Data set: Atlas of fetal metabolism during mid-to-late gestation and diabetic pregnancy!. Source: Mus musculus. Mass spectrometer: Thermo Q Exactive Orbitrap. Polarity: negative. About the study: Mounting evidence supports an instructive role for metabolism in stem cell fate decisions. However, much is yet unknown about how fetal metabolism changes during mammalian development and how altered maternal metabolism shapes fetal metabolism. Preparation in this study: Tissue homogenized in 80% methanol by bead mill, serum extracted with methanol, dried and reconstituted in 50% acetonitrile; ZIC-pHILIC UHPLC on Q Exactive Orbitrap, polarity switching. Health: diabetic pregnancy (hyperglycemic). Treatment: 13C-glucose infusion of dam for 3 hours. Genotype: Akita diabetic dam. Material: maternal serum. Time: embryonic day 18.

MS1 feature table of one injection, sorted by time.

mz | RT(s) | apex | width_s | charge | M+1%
227.066 | 188 | 8.8e4 | 31 | - | -
153.031 | 188 | 5.5e4 | 37 | - | -
252.086 | 188 | 4.5e4 | 47 | - | -
143.081 | 188 | 3.2e4 | 34 | - | -
114.067 | 188 | 2.8e4 | 52 | - | -
199.985 | 188 | 2.2e4 | 12 | - | -
100.039 | 188 | 2.1e4 | 34 | - | -
227.996 | 191 | 2.8e5 | 28 | 1 | 10
222.076 | 191 | 1.6e5 | 47 | - | -
203.000 | 191 | 1.1e5 | 24 | - | -
233.011 | 191 | 1.1e5 | 34 | - | -
151.015 | 191 | 7.4e4 | 40 | - | -
204.033 | 191 | 5.3e4 | 31 | - | -
149.045 | 191 | 4.0e4 | 41 | - | -
182.980 | 191 | 3.5e4 | 28 | - | -
432.139 | 191 | 3.3e4 | 15 | - | -
261.087 | 191 | 2.9e4 | 28 | - | -
188.961 | 191 | 2.9e4 | 21 | - | -
171.028 | 191 | 2.7e4 | 56 | - | -
197.044 | 191 | 2.6e4 | 37 | - | -
136.039 | 191 | 2.4e4 | 31 | - | -
409.138 | 191 | 2.3e4 | 13 | - | -
346.106 | 191 | 2.3e4 | 37 | - | -
180.065 | 191 | 2.1e4 | 60 | - | -
226.047 | 195 | 1.3e5 | 28 | - | -
215.102 | 195 | 1.3e5 | 57 | - | -
415.152 | 195 | 7.9e4 | 24 | - | -
185.008 | 195 | 5.1e4 | 19 | - | -
122.966 | 195 | 4.8e4 | 147 | - | -
158.059 | 195 | 4.6e4 | 34 | - | -
158.044 | 195 | 4.5e4 | 44 | - | -
133.051 | 195 | 3.1e4 | 56 | - | -
298.912 | 195 | 3.1e4 | 73 | - | -
186.039 | 195 | 3.0e4 | 25 | - | -
220.935 | 195 | 2.5e4 | 66 | - | -
141.018 | 195 | 2.4e4 | 63 | - | -
181.085 | 195 | 2.3e4 | 44 | - | -
136.990 | 198 | 1.2e5 | 25 | - | -
349.001 | 198 | 6.0e4 | 16 | - | -
167.045 | 198 | 4.5e4 | 65 | - | -
